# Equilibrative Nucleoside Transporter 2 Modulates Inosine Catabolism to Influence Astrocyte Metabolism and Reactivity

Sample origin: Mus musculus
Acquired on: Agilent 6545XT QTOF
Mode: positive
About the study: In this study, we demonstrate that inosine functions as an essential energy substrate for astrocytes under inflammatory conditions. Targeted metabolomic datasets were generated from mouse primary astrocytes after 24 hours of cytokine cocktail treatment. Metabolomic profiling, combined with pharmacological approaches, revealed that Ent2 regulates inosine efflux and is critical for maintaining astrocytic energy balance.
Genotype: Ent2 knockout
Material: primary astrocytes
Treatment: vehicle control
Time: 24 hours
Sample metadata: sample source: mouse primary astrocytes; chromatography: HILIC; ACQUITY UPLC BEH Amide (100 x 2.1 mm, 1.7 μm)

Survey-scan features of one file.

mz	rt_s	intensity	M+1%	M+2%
82.065	8	3.6e2	-	-
183.102	8	3.3e2	-	-
180.979	8	2.4e2	-	-
115.076	8	2.4e2	-	-
124.076	9	4.2e2	-	-
70.065	9	3.3e2	-	-
112.076	10	2.9e2	-	-
140.002	11	3.2e2	-	-
97.065	12	5.1e2	-	-
247.003	12	3.4e2	-	-
356.855	12	2.7e2	-	-
169.086	14	3.5e2	-	-
82.914	14	3.2e2	-	-
82.066	19	2.9e2	-	-
78.956	21	3.0e2	-	-
79.054	21	3.3e2	-	-
449.359	22	3.1e2	-	-
247.003	22	3.2e2	-	-
142.122	23	2.7e2	-	-
393.286	23	3.0e2	-	-
183.102	23	2.4e2	-	-
97.065	25	6.5e2	-	-
425.361	25	3.2e2	-	-
485.430	25	3.8e2	-	-
118.122	25	3.7e2	-	-
101.060	26	4.5e2	-	-
112.095	26	4.2e2	-	-
113.060	28	4.5e2	-	-
109.065	29	2.8e2	-	-
140.002	29	2.7e2	-	-
217.104	29	3.2e2	-	-
195.138	30	3.6e2	-	-
115.076	30	2.6e2	-	-
425.361	31	3.0e2	-	-
121.101	32	4.2e2	-	-
118.122	33	3.9e2	-	-
393.285	33	3.3e2	-	-
274.910	34	4.2e2	-	-
169.133	34	3.0e2	-	-
139.051	35	3.9e2	-	-
125.025	36	4.3e2	-	-
109.101	36	4.0e2	-	-
119.087	36	3.6e2	-	-
140.002	36	3.0e2	-	-
217.103	37	2.5e2	-	-
247.003	37	3.5e2	-	-
99.044	38	4.4e2	-	-
153.138	40	3.6e2	-	-
79.054	41	2.8e2	-	-
82.065	41	2.7e2	-	-
81.913	41	2.8e2	-	-
153.091	42	3.3e2	-	-
306.857	42	3.2e2	-	-
155.069	43	2.6e2	-	-
184.180	44	2.5e2	-	-
169.133	44	2.8e2	-	-
112.095	45	3.7e2	-	-
109.101	45	3.0e2	-	-
180.979	45	2.6e2	-	-
140.002	46	4.2e2	-	-
95.060	46	2.6e2	-	-
169.086	47	3.5e2	-	-
158.997	47	4.5e2	-	-
78.956	47	2.5e2	-	-
118.122	48	3.3e2	-	-
752.403	48	9.6e2	-	-
445.119	49	8.4e2	-	-
686.355	49	8.4e2	-	-
854.426	49	5.3e2	-	-
628.192	49	5.0e2	-	-
153.091	49	3.2e2	-	-
183.102	49	3.1e2	-	-
502.315	49	1.4e3	-	-
485.289	49	9.1e2	-	-
313.273	49	8.2e2	-	-
281.050	49	8.1e2	-	-
167.055	49	7.6e2	-	-
207.032	49	7.5e2	-	-
149.045	49	6.8e2	-	-
480.156	49	5.8e2	-	-
389.111	49	4.9e2	-	-
113.060	49	4.5e2	-	-
91.054	50	1.2e3	-	-
107.086	50	8.3e2	-	-
392.253	50	6.5e2	-	-
397.200	50	5.5e2	-	-
518.298	50	5.4e2	-	-
489.958	50	6.9e2	-	-
295.117	50	6.0e2	-	-
142.122	50	4.3e2	-	-
485.964	51	1.2e3	-	-
719.928	51	9.7e2	-	-
604.943	51	8.7e2	-	-
957.887	51	8.5e2	-	-
372.976	51	8.0e2	-	-
1074.869	51	7.8e2	-	-
955.890	51	7.7e2	-	-
838.908	51	7.4e2	-	-
840.905	51	7.0e2	-	-
725.920	51	6.8e2	-	-
